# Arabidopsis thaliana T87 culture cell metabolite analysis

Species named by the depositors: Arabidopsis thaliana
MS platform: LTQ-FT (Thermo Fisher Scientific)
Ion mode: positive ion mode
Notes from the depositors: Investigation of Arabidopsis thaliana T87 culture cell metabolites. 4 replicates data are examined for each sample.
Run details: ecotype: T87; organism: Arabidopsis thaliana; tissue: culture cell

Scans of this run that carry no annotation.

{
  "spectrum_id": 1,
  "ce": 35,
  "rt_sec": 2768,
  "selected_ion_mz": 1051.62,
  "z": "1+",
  "mz_values": [534.27, 535.01, 536.00, 537.33, 791.51, 792.30, 793.34],
  "intensity_values": [6, 15, 3, 100, 31, 25, 5]
}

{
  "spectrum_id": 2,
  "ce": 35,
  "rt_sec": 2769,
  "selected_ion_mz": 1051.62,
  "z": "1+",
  "mz_values": [534.63, 535.53, 537.28, 791.49, 792.28, 793.19],
  "intensity_values": [22, 10, 100, 36, 54, 6]
}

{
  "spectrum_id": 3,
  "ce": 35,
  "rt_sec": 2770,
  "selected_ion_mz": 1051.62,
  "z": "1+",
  "mz_values": [534.61, 535.45, 537.44, 791.60, 792.21, 792.92],
  "intensity_values": [16, 5, 100, 21, 18, 7]
}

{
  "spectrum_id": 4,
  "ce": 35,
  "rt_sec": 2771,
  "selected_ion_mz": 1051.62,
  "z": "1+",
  "mz_values": [534.62, 535.31, 536.02, 537.29, 791.54, 792.15, 793.00],
  "intensity_values": [13, 8, 2, 100, 21, 27, 9]
}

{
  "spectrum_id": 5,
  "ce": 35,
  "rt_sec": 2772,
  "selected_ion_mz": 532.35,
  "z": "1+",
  "mz_values": [243.18, 261.31, 335.41, 353.16, 497.17, 514.04, 514.93],
  "intensity_values": [4, 10, 10, 83, 100, 4, 32]
}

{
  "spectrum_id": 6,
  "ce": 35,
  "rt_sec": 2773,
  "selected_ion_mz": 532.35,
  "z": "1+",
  "mz_values": [243.31, 261.17, 335.18, 353.19, 479.27, 497.22, 513.78, 514.80],
  "intensity_values": [5, 10, 12, 88, 2, 100, 4, 31]
}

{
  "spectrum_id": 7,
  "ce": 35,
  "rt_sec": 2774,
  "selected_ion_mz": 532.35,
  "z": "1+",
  "mz_values": [243.19, 261.26, 335.33, 353.18, 497.24, 513.89, 514.77],
  "intensity_values": [4, 8, 10, 86, 100, 4, 30]
}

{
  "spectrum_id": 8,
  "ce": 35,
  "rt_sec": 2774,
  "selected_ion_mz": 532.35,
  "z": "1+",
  "mz_values": [243.33, 261.22, 335.35, 353.13, 497.18, 514.23, 514.93],
  "intensity_values": [5, 11, 12, 82, 100, 10, 20]
}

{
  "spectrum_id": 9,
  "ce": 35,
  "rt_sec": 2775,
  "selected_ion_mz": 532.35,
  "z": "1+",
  "mz_values": [243.29, 261.27, 335.31, 353.13, 479.30, 497.22, 514.13, 514.99],
  "intensity_values": [6, 10, 11, 82, 2, 100, 7, 26]
}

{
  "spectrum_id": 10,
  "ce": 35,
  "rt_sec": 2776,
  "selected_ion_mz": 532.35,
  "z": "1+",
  "mz_values": [243.23, 261.30, 335.25, 353.19, 479.22, 497.21, 514.08, 515.00],
  "intensity_values": [4, 8, 12, 77, 2, 100, 7, 26]
}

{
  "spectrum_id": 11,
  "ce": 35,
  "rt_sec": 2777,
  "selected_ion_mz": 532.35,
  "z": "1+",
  "mz_values": [243.26, 261.33, 335.25, 353.18, 497.16, 513.92, 514.83],
  "intensity_values": [4, 9, 11, 79, 100, 2, 34]
}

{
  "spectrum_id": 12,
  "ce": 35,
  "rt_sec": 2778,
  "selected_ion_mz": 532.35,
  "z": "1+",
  "mz_values": [243.21, 261.24, 335.33, 353.19, 497.20, 513.69, 514.29, 514.91],
  "intensity_values": [5, 9, 10, 79, 100, 3, 3, 30]
}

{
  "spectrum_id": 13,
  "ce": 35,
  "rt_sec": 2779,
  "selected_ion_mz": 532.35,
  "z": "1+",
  "mz_values": [243.27, 261.31, 335.39, 353.17, 497.21, 513.93, 514.88],
  "intensity_values": [5, 10, 11, 89, 100, 3, 32]
}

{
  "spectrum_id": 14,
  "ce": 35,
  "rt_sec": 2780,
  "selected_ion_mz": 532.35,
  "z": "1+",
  "mz_values": [243.29, 261.30, 335.36, 353.14, 497.28, 514.35, 515.02],
  "intensity_values": [4, 9, 12, 89, 100, 13, 32]
}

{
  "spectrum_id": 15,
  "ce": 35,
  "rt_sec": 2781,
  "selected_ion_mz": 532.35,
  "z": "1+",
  "mz_values": [243.29, 261.29, 335.33, 353.18, 497.21, 513.55, 514.64, 515.26],
  "intensity_values": [4, 11, 14, 94, 100, 3, 29, 15]
}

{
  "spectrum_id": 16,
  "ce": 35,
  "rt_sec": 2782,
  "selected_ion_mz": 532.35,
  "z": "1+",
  "mz_values": [243.26, 261.24, 335.32, 353.18, 497.17, 514.01, 514.98, 516.13],
  "intensity_values": [5, 9, 12, 89, 100, 7, 52, 4]
}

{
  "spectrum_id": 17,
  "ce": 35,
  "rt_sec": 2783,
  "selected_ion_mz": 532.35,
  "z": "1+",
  "mz_values": [243.16, 261.21, 335.33, 353.28, 487.07, 497.19, 513.90, 515.04, 516.27],
  "intensity_values": [6, 9, 11, 87, 3, 100, 5, 58, 5]
}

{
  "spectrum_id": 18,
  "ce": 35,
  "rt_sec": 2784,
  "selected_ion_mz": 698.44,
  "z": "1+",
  "mz_values": [265.31, 339.38, 357.14, 501.30, 518.02, 518.81, 537.29, 663.15, 679.37, 680.73],
  "intensity_values": [6, 28, 100, 68, 14, 53, 15, 40, 5, 19]
}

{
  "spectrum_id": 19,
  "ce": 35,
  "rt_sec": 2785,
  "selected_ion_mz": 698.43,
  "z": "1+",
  "mz_values": [265.23, 339.30, 357.13, 501.27, 518.04, 518.89, 537.19, 663.27, 679.34, 680.74],
  "intensity_values": [4, 26, 100, 79, 13, 54, 13, 51, 5, 32]
}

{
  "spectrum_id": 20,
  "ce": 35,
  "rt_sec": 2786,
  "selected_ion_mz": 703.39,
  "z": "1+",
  "mz_values": [347.20, 365.21, 421.23, 541.34, 542.36, 543.45, 573.44, 574.42, 684.38, 685.23],
  "intensity_values": [2, 8, 3, 100, 28, 3, 25, 7, 2, 20]
}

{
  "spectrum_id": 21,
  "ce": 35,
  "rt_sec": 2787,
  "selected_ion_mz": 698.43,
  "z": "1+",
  "mz_values": [339.26, 357.16, 501.23, 518.13, 518.84, 537.39, 663.19, 679.12, 680.20, 681.02],
  "intensity_values": [27, 100, 90, 21, 51, 12, 40, 8, 17, 18]
}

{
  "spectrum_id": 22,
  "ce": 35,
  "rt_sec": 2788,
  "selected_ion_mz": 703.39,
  "mz_values": [347.11, 365.20, 541.40, 542.35, 543.33, 573.43, 574.44, 684.51, 685.17, 686.28],
  "intensity_values": [3, 5, 100, 30, 5, 35, 14, 2, 25, 5]
}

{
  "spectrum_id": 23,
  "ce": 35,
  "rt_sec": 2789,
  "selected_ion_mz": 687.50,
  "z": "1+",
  "mz_values": [317.44, 318.33, 430.11, 431.04, 551.16, 573.44, 574.46, 575.44, 668.14, 669.17],
  "intensity_values": [5, 2, 2, 2, 4, 51, 66, 100, 2, 3]
}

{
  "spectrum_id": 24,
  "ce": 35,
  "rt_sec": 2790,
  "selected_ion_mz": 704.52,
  "mz_values": [365.18, 541.37, 542.37, 543.44, 573.38, 574.41, 575.41, 685.03, 686.15, 687.09],
  "intensity_values": [7, 100, 32, 5, 30, 20, 60, 37, 14, 21]
}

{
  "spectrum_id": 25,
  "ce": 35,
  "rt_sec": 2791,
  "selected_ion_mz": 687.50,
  "mz_values": [313.34, 317.17, 318.33, 430.05, 430.94, 551.26, 573.48, 574.45, 575.47],
  "intensity_values": [2, 5, 3, 3, 3, 3, 42, 57, 100]
}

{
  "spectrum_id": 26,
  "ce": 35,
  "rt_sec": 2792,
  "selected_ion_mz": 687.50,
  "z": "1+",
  "mz_values": [313.21, 317.25, 430.12, 551.22, 573.43, 574.46, 575.41, 640.90, 668.65],
  "intensity_values": [2, 6, 3, 2, 51, 63, 100, 3, 4]
}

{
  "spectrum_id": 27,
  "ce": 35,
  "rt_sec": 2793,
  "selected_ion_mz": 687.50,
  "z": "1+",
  "mz_values": [317.24, 429.01, 430.19, 551.44, 573.42, 574.41, 575.45, 640.30, 668.27, 669.35],
  "intensity_values": [6, 2, 3, 2, 47, 62, 100, 2, 3, 3]
}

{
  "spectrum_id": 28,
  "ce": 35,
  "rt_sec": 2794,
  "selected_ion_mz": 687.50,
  "mz_values": [317.40, 429.02, 430.94, 572.88, 573.49, 574.43, 575.42, 641.06, 667.35, 668.55],
  "intensity_values": [5, 3, 2, 2, 46, 59, 100, 3, 3, 3]
}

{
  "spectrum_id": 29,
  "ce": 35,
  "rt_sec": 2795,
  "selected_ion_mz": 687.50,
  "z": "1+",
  "mz_values": [313.38, 317.31, 318.23, 551.04, 573.37, 574.42, 575.41, 667.50, 668.67],
  "intensity_values": [2, 7, 2, 2, 37, 71, 100, 3, 2]
}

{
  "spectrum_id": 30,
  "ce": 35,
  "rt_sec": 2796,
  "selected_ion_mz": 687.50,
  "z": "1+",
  "mz_values": [317.28, 430.05, 551.07, 573.40, 574.37, 575.36, 640.92, 667.41, 668.49],
  "intensity_values": [7, 3, 2, 48, 57, 100, 2, 2, 2]
}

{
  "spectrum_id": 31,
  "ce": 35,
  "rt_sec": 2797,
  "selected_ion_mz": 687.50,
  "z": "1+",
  "mz_values": [313.35, 317.37, 407.02, 430.02, 573.41, 574.44, 575.40, 667.38],
  "intensity_values": [2, 6, 3, 2, 52, 71, 100, 2]
}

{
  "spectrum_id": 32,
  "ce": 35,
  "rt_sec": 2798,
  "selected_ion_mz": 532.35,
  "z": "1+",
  "mz_values": [243.18, 261.19, 335.35, 353.18, 497.22, 514.12, 515.01, 516.25],
  "intensity_values": [5, 12, 11, 100, 31, 9, 50, 3]
}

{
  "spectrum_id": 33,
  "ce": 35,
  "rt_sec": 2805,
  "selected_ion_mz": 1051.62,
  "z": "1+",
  "mz_values": [534.29, 535.11, 536.14, 537.40, 791.13, 791.95, 792.74, 793.40],
  "intensity_values": [9, 17, 5, 100, 10, 56, 12, 3]
}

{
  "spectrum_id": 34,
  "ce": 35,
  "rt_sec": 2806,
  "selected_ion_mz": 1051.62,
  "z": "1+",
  "mz_values": [534.75, 535.50, 537.30, 791.58, 792.40],
  "intensity_values": [7, 2, 100, 14, 15]
}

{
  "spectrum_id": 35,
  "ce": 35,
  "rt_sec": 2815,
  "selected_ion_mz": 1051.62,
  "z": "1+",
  "mz_values": [534.52, 537.26, 791.56, 792.19, 792.80],
  "intensity_values": [4, 100, 7, 5, 2]
}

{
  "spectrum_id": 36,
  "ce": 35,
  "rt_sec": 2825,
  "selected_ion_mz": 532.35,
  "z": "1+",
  "mz_values": [243.15, 261.26, 335.22, 353.18, 497.29, 513.98, 514.92, 516.24],
  "intensity_values": [7, 13, 12, 100, 16, 5, 54, 5]
}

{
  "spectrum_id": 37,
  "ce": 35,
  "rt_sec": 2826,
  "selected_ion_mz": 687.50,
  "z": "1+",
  "mz_values": [317.28, 429.04, 430.00, 573.44, 574.51, 575.57, 653.13, 667.34, 668.23, 669.19],
  "intensity_values": [5, 2, 3, 52, 80, 100, 2, 2, 3, 2]
}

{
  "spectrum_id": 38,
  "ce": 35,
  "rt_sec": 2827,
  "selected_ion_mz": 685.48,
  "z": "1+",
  "mz_values": [317.21, 429.09, 571.31, 573.39, 667.43],
  "intensity_values": [7, 4, 2, 100, 2]
}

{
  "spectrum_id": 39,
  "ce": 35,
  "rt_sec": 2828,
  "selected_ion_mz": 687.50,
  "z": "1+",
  "mz_values": [313.29, 317.35, 429.21, 573.40, 574.38, 575.39, 668.50],
  "intensity_values": [2, 3, 2, 53, 66, 100, 2]
}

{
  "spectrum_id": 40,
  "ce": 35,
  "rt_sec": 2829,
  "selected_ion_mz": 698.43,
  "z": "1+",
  "mz_values": [265.26, 339.28, 357.21, 501.31, 518.01, 518.80, 537.33, 663.20, 679.30, 680.60],
  "intensity_values": [5, 36, 100, 11, 8, 47, 3, 11, 2, 7]
}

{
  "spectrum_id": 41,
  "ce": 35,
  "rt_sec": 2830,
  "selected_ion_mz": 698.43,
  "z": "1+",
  "mz_values": [265.16, 339.23, 357.15, 501.33, 517.90, 518.74, 537.42, 663.37, 680.36, 681.14],
  "intensity_values": [6, 36, 100, 11, 5, 44, 4, 7, 5, 3]
}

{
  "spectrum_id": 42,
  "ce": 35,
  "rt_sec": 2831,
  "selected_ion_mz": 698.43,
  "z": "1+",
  "mz_values": [247.26, 265.15, 339.24, 357.11, 501.26, 517.91, 518.86, 663.21, 679.34, 680.79],
  "intensity_values": [2, 7, 39, 100, 10, 7, 48, 7, 2, 5]
}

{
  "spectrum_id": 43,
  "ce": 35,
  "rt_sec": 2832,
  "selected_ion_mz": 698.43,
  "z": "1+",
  "mz_values": [247.23, 265.31, 339.33, 357.11, 501.39, 517.48, 518.74, 663.27, 680.68],
  "intensity_values": [2, 7, 43, 100, 10, 2, 49, 9, 7]
}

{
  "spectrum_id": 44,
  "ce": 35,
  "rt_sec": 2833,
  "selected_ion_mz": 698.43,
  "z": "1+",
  "mz_values": [247.43, 265.31, 339.28, 357.10, 501.44, 517.99, 518.73, 537.32, 663.21, 680.73],
  "intensity_values": [3, 5, 43, 100, 9, 6, 45, 3, 9, 5]
}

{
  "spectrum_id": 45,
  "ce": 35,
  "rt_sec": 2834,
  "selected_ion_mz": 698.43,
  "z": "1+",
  "mz_values": [265.30, 339.31, 357.11, 501.31, 518.17, 518.77, 537.38, 663.27, 680.81],
  "intensity_values": [4, 36, 100, 9, 8, 40, 2, 10, 5]
}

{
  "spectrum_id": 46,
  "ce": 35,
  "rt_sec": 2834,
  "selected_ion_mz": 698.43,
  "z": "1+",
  "mz_values": [265.25, 339.28, 357.12, 501.24, 518.02, 518.81, 537.37, 663.27, 679.63, 680.64],
  "intensity_values": [5, 41, 100, 11, 8, 52, 2, 10, 2, 5]
}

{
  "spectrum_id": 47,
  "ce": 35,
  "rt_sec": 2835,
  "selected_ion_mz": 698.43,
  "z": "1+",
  "mz_values": [265.24, 283.25, 339.24, 357.11, 501.35, 518.17, 518.84, 537.41, 663.21, 680.58],
  "intensity_values": [6, 3, 39, 100, 10, 14, 40, 3, 8, 5]
}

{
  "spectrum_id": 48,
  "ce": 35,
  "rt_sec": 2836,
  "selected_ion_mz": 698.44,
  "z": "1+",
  "mz_values": [265.33, 339.32, 357.12, 501.33, 517.87, 518.70, 537.47, 663.12, 680.81],
  "intensity_values": [5, 38, 100, 9, 2, 49, 3, 10, 7]
}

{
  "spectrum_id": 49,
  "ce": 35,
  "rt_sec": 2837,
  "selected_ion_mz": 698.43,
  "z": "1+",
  "mz_values": [265.26, 283.11, 339.23, 357.17, 501.20, 517.64, 518.27, 518.94, 663.25, 680.76],
  "intensity_values": [6, 2, 40, 100, 12, 3, 12, 34, 9, 5]
}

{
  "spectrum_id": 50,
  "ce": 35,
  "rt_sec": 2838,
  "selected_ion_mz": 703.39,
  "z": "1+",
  "mz_values": [456.85, 541.33, 542.39, 543.43, 573.38, 574.47, 685.08, 686.25],
  "intensity_values": [2, 100, 25, 3, 14, 6, 13, 2]
}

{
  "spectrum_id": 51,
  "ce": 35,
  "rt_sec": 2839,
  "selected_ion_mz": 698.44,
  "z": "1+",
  "mz_values": [265.20, 339.23, 357.14, 501.27, 518.05, 518.83, 537.27, 663.15, 680.70],
  "intensity_values": [5, 41, 100, 10, 10, 46, 3, 10, 6]
}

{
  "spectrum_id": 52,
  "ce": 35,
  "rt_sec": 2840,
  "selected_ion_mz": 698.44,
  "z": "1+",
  "mz_values": [265.23, 283.28, 339.27, 357.13, 501.32, 518.02, 518.75, 537.43, 663.21, 680.69],
  "intensity_values": [5, 3, 39, 100, 9, 4, 53, 2, 10, 6]
}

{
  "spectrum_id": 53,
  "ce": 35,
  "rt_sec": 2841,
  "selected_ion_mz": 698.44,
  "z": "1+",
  "mz_values": [265.24, 283.27, 339.22, 357.15, 501.14, 518.19, 518.92, 651.24, 663.22, 680.58],
  "intensity_values": [5, 2, 34, 100, 9, 12, 31, 3, 8, 6]
}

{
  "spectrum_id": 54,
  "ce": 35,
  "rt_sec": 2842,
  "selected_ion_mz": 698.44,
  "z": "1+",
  "mz_values": [247.31, 265.19, 339.24, 357.14, 501.34, 517.97, 518.80, 537.43, 663.29, 680.67],
  "intensity_values": [4, 6, 39, 100, 12, 8, 52, 3, 8, 7]
}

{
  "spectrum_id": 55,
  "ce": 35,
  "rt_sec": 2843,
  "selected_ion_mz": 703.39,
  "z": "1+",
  "mz_values": [541.36, 542.32, 543.48, 573.45, 574.52, 685.03, 686.18],
  "intensity_values": [100, 29, 4, 27, 9, 19, 4]
}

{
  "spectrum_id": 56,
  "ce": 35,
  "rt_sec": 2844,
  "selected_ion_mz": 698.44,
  "mz_values": [247.33, 265.32, 339.23, 357.11, 501.11, 518.17, 518.80, 663.33, 679.36, 680.60],
  "intensity_values": [3, 5, 36, 100, 10, 9, 35, 8, 4, 6]
}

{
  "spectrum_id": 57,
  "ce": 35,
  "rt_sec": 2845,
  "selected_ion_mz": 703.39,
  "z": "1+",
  "mz_values": [541.32, 542.37, 543.36, 573.45, 574.52, 685.10, 686.18],
  "intensity_values": [100, 27, 3, 29, 9, 23, 3]
}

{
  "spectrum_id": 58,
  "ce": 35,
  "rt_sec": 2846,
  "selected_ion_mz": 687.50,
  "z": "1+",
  "mz_values": [313.45, 317.39, 429.23, 430.02, 431.00, 573.42, 574.42, 575.41, 627.27, 628.32],
  "intensity_values": [2, 5, 3, 2, 2, 52, 67, 100, 20, 9]
}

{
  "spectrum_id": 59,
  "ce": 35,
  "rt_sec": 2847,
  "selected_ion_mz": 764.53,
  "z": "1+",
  "mz_values": [307.27, 335.28, 493.51, 567.47, 585.35, 703.53, 704.49, 705.56, 719.32, 729.27],
  "intensity_values": [2, 5, 2, 16, 100, 6, 7, 2, 9, 5]
}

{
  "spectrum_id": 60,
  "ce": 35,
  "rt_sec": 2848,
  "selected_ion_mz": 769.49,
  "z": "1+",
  "mz_values": [491.29, 492.24, 519.26, 520.27, 588.51],
  "intensity_values": [100, 20, 46, 10, 2]
}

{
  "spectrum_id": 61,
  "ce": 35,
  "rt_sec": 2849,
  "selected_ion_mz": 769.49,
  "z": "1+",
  "mz_values": [491.28, 492.33, 519.26, 520.37],
  "intensity_values": [100, 19, 42, 8]
}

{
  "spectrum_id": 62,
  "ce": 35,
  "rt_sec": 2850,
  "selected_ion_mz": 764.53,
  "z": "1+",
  "mz_values": [307.35, 309.31, 335.36, 493.56, 567.48, 585.42, 703.45, 704.43, 719.34, 729.38],
  "intensity_values": [3, 2, 4, 3, 14, 100, 4, 5, 4, 4]
}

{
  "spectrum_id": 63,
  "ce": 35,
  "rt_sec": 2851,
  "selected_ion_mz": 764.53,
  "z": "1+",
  "mz_values": [307.36, 335.29, 493.33, 515.30, 567.39, 585.41, 703.38, 704.40, 719.21, 729.35],
  "intensity_values": [3, 4, 4, 2, 16, 100, 3, 4, 7, 3]
}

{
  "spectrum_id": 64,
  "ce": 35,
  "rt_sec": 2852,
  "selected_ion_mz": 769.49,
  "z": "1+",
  "mz_values": [491.27, 492.34, 519.30, 520.32],
  "intensity_values": [100, 23, 40, 10]
}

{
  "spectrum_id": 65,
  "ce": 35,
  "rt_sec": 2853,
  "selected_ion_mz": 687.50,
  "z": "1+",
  "mz_values": [317.20, 429.02, 429.91, 573.51, 574.49, 575.40, 627.43, 668.38, 669.31],
  "intensity_values": [4, 2, 2, 43, 73, 100, 6, 3, 2]
}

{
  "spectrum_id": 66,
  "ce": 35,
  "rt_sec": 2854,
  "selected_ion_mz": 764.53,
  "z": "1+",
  "mz_values": [307.32, 335.39, 493.41, 567.36, 585.40, 704.50, 719.04, 729.32],
  "intensity_values": [2, 5, 2, 14, 100, 3, 4, 5]
}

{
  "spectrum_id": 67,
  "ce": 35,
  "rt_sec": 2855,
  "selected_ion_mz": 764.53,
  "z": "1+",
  "mz_values": [307.40, 309.32, 335.28, 493.47, 567.42, 584.98, 585.59, 703.40, 719.18, 729.30],
  "intensity_values": [4, 2, 5, 3, 18, 7, 100, 3, 3, 6]
}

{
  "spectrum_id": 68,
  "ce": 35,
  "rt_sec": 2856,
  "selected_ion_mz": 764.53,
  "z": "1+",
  "mz_values": [307.22, 335.22, 475.33, 493.50, 515.40, 567.40, 585.46, 729.27],
  "intensity_values": [3, 4, 3, 3, 2, 15, 100, 5]
}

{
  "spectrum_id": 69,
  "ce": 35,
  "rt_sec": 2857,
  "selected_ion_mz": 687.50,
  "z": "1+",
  "mz_values": [317.36, 429.03, 429.98, 573.42, 574.46, 575.44],
  "intensity_values": [5, 3, 5, 53, 70, 100]
}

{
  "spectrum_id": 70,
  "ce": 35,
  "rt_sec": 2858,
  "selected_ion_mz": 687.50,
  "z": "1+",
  "mz_values": [317.35, 429.12, 430.02, 431.00, 573.40, 574.45, 575.40, 668.24],
  "intensity_values": [8, 3, 2, 2, 61, 70, 100, 2]
}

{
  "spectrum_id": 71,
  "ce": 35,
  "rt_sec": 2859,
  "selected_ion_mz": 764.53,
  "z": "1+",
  "mz_values": [307.27, 335.36, 475.47, 567.38, 585.42, 729.33, 747.09],
  "intensity_values": [2, 4, 2, 16, 100, 4, 2]
}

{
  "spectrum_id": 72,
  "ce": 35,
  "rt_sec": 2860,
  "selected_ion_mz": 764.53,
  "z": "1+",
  "mz_values": [307.23, 335.30, 475.36, 493.46, 567.50, 585.37, 729.43],
  "intensity_values": [3, 5, 4, 4, 15, 100, 5]
}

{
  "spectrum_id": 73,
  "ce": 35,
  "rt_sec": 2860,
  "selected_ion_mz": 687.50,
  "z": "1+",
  "mz_values": [317.26, 573.48, 574.43, 575.48, 627.62, 667.37, 668.42],
  "intensity_values": [4, 34, 53, 100, 2, 2, 2]
}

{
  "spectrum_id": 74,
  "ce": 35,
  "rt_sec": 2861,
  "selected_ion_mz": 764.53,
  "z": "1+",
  "mz_values": [307.29, 335.31, 493.54, 567.34, 585.34, 729.50],
  "intensity_values": [3, 4, 4, 14, 100, 3]
}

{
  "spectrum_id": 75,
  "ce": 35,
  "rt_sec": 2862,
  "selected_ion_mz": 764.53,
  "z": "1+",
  "mz_values": [307.23, 333.33, 335.35, 493.32, 511.45, 567.35, 585.42, 729.23],
  "intensity_values": [4, 2, 5, 3, 3, 16, 100, 5]
}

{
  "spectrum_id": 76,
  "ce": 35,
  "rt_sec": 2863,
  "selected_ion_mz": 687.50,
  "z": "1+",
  "mz_values": [317.29, 429.93, 573.47, 574.43, 575.43, 667.36, 668.48, 669.38],
  "intensity_values": [4, 2, 54, 67, 100, 2, 4, 3]
}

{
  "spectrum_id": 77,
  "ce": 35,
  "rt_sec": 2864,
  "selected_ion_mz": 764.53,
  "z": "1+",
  "mz_values": [307.31, 309.25, 333.25, 335.35, 493.44, 567.45, 585.46, 729.41],
  "intensity_values": [2, 2, 3, 5, 2, 14, 100, 4]
}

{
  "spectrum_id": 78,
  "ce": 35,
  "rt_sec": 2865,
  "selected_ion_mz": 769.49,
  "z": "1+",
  "mz_values": [491.23, 492.22, 519.31, 520.32],
  "intensity_values": [100, 21, 38, 9]
}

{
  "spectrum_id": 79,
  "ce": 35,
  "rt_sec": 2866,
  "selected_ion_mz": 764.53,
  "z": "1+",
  "mz_values": [307.28, 335.27, 493.47, 515.40, 567.38, 585.42, 729.47],
  "intensity_values": [3, 5, 3, 2, 15, 100, 4]
}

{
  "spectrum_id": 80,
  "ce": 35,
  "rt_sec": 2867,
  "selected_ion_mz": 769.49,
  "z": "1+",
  "mz_values": [491.28, 492.38, 519.34, 520.38],
  "intensity_values": [100, 23, 40, 8]
}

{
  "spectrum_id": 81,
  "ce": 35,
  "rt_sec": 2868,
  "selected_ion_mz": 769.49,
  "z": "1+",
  "mz_values": [491.24, 492.26, 519.29, 520.28, 588.47],
  "intensity_values": [100, 23, 48, 11, 3]
}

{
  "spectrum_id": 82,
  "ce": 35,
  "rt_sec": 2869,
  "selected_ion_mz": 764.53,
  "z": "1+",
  "mz_values": [307.22, 309.29, 335.23, 493.43, 567.44, 585.39, 729.27],
  "intensity_values": [2, 2, 5, 2, 15, 100, 6]
}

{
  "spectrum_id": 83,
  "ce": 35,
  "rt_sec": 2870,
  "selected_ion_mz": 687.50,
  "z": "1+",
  "mz_values": [317.27, 318.28, 429.22, 430.18, 573.40, 574.44, 575.43, 667.38, 668.48, 669.28],
  "intensity_values": [6, 3, 2, 3, 56, 67, 100, 3, 4, 2]
}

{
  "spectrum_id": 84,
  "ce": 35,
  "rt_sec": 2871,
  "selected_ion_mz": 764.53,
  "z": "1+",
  "mz_values": [307.23, 335.26, 475.42, 493.39, 567.45, 585.34, 729.34],
  "intensity_values": [3, 4, 2, 3, 16, 100, 3]
}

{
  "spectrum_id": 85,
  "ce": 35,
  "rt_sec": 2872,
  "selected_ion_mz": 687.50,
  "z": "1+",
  "mz_values": [317.36, 318.38, 345.17, 429.06, 430.16, 572.83, 573.49, 574.46, 575.42, 668.26],
  "intensity_values": [6, 2, 2, 2, 3, 4, 53, 75, 100, 2]
}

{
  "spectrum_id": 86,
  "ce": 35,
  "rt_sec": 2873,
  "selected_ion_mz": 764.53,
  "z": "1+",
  "mz_values": [307.32, 335.30, 475.47, 493.51, 515.39, 567.56, 585.38, 729.36],
  "intensity_values": [3, 5, 3, 4, 2, 14, 100, 6]
}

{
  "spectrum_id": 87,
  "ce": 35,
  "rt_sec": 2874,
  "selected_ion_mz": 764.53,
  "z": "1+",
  "mz_values": [307.24, 335.35, 493.53, 515.45, 567.54, 585.34, 729.27],
  "intensity_values": [4, 4, 3, 2, 15, 100, 6]
}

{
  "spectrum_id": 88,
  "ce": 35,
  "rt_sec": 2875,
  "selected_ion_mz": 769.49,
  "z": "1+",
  "mz_values": [491.24, 492.28, 519.30, 520.37],
  "intensity_values": [100, 21, 38, 9]
}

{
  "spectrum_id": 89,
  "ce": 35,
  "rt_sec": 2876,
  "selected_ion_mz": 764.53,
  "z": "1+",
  "mz_values": [307.29, 333.33, 335.27, 475.36, 493.33, 567.37, 585.42, 729.31],
  "intensity_values": [3, 2, 4, 2, 4, 14, 100, 4]
}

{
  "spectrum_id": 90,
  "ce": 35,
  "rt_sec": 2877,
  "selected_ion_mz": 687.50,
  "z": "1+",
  "mz_values": [317.34, 573.43, 574.44, 575.42, 668.26, 669.25],
  "intensity_values": [5, 38, 60, 100, 2, 3]
}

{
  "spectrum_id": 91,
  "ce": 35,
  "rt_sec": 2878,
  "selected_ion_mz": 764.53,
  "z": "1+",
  "mz_values": [307.24, 333.35, 335.26, 475.45, 493.52, 567.40, 585.39, 729.28],
  "intensity_values": [2, 2, 5, 2, 3, 15, 100, 6]
}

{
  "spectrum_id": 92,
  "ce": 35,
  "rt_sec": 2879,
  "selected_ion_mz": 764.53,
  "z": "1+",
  "mz_values": [335.30, 475.31, 493.53, 567.50, 585.42, 729.26],
  "intensity_values": [5, 3, 3, 15, 100, 4]
}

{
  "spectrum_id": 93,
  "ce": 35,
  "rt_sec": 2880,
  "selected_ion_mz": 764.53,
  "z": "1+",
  "mz_values": [307.31, 333.23, 335.35, 475.44, 493.37, 567.40, 585.39, 729.43],
  "intensity_values": [3, 2, 6, 2, 2, 15, 100, 5]
}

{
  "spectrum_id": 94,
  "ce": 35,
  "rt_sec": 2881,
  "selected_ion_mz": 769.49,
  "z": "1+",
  "mz_values": [491.33, 492.38, 519.31, 520.27],
  "intensity_values": [100, 23, 40, 8]
}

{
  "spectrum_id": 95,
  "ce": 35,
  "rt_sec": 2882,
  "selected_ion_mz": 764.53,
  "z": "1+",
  "mz_values": [307.27, 335.23, 475.35, 493.44, 515.44, 567.47, 585.35, 729.32],
  "intensity_values": [2, 6, 2, 3, 2, 15, 100, 6]
}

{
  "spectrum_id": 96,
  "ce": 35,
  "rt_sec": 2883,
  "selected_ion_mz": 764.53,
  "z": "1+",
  "mz_values": [307.21, 335.29, 493.51, 511.41, 567.44, 585.36, 729.41],
  "intensity_values": [3, 5, 3, 2, 15, 100, 7]
}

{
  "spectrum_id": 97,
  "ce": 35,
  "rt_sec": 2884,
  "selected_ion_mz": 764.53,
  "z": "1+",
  "mz_values": [307.31, 335.34, 493.38, 515.43, 567.42, 585.37, 729.41],
  "intensity_values": [2, 5, 3, 2, 15, 100, 6]
}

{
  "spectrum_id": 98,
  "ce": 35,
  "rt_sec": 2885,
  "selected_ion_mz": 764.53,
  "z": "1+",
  "mz_values": [307.32, 335.30, 475.35, 493.38, 515.46, 567.54, 585.37, 729.20, 744.68],
  "intensity_values": [2, 5, 2, 3, 3, 14, 100, 4, 2]
}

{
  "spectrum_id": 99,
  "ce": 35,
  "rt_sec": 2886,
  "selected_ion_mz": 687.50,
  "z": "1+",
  "mz_values": [317.35, 429.91, 573.41, 574.39, 575.34, 667.37, 668.40],
  "intensity_values": [3, 3, 61, 63, 100, 3, 3]
}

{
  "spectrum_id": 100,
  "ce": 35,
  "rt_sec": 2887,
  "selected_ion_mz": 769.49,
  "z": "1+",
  "mz_values": [491.27, 492.23, 519.28, 520.36],
  "intensity_values": [100, 18, 42, 12]
}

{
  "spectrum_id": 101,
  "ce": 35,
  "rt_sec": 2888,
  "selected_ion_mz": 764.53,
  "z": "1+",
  "mz_values": [307.33, 335.37, 337.26, 493.42, 567.48, 585.36, 729.21],
  "intensity_values": [2, 5, 3, 4, 17, 100, 5]
}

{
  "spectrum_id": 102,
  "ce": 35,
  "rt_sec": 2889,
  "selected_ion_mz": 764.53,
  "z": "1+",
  "mz_values": [307.32, 335.35, 475.34, 493.49, 567.36, 585.44, 729.43],
  "intensity_values": [2, 5, 2, 3, 15, 100, 5]
}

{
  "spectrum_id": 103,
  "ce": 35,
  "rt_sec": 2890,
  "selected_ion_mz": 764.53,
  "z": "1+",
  "mz_values": [307.33, 335.27, 337.33, 493.54, 515.37, 567.51, 585.37, 729.48],
  "intensity_values": [2, 4, 2, 2, 2, 15, 100, 3]
}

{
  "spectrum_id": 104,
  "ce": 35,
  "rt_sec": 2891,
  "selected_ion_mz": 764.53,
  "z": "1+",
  "mz_values": [335.25, 475.40, 493.49, 567.43, 585.36, 729.25],
  "intensity_values": [4, 2, 4, 13, 100, 6]
}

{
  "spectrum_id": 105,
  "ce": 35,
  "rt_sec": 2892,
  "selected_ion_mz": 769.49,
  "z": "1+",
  "mz_values": [491.28, 492.29, 519.32, 520.37],
  "intensity_values": [100, 21, 47, 11]
}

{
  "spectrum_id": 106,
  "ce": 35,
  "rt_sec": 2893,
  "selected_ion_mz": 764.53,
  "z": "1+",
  "mz_values": [335.32, 475.36, 493.49, 567.39, 585.44, 729.24],
  "intensity_values": [5, 3, 3, 13, 100, 5]
}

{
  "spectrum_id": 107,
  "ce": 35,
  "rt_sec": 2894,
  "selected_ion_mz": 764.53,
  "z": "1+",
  "mz_values": [307.31, 333.17, 335.25, 475.38, 493.38, 515.44, 567.39, 585.51, 729.31],
  "intensity_values": [3, 2, 5, 2, 3, 2, 15, 100, 5]
}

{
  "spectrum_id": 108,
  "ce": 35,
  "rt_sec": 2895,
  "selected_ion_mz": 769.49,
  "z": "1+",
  "mz_values": [491.25, 492.27, 519.30, 520.28],
  "intensity_values": [100, 21, 45, 11]
}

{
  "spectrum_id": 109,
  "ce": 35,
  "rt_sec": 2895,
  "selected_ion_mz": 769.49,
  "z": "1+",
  "mz_values": [491.25, 492.30, 519.28, 520.28],
  "intensity_values": [100, 20, 37, 7]
}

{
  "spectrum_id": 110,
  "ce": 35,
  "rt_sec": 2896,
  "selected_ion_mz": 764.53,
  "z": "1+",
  "mz_values": [307.28, 333.29, 335.24, 337.37, 493.46, 567.49, 585.35, 729.30],
  "intensity_values": [3, 2, 4, 2, 3, 16, 100, 4]
}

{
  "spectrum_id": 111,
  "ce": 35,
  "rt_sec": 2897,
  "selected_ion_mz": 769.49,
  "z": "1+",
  "mz_values": [491.27, 492.31, 519.25, 520.32],
  "intensity_values": [100, 25, 40, 7]
}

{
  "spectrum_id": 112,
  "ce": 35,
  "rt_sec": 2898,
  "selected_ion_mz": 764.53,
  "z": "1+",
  "mz_values": [307.21, 333.27, 335.25, 475.33, 493.44, 511.55, 567.51, 585.43, 729.29],
  "intensity_values": [2, 3, 5, 2, 4, 2, 16, 100, 6]
}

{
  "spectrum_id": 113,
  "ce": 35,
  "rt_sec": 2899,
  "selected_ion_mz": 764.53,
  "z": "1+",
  "mz_values": [307.25, 335.31, 337.43, 475.43, 493.35, 567.39, 585.43, 729.30],
  "intensity_values": [3, 6, 2, 2, 3, 15, 100, 7]
}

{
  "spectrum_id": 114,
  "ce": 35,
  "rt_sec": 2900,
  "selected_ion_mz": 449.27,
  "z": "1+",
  "mz_values": [169.02, 187.08, 245.20, 263.28, 337.27, 431.02],
  "intensity_values": [6, 3, 5, 4, 100, 40]
}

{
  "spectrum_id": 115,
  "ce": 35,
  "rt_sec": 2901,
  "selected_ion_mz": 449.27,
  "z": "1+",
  "mz_values": [169.11, 187.05, 245.25, 263.27, 337.28, 338.36, 430.95],
  "intensity_values": [5, 2, 4, 4, 100, 4, 38]
}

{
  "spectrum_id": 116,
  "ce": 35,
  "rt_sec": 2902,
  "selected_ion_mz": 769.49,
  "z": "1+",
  "mz_values": [491.29, 492.34, 519.33, 520.44],
  "intensity_values": [100, 24, 51, 9]
}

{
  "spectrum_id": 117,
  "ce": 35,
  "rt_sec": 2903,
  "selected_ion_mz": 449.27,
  "mz_values": [169.04, 187.06, 245.26, 263.20, 337.28, 431.01],
  "intensity_values": [5, 3, 5, 4, 100, 41]
}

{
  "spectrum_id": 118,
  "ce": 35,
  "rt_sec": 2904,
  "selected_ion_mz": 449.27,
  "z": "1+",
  "mz_values": [169.00, 187.10, 245.16, 263.31, 337.31, 431.03],
  "intensity_values": [6, 3, 4, 4, 100, 44]
}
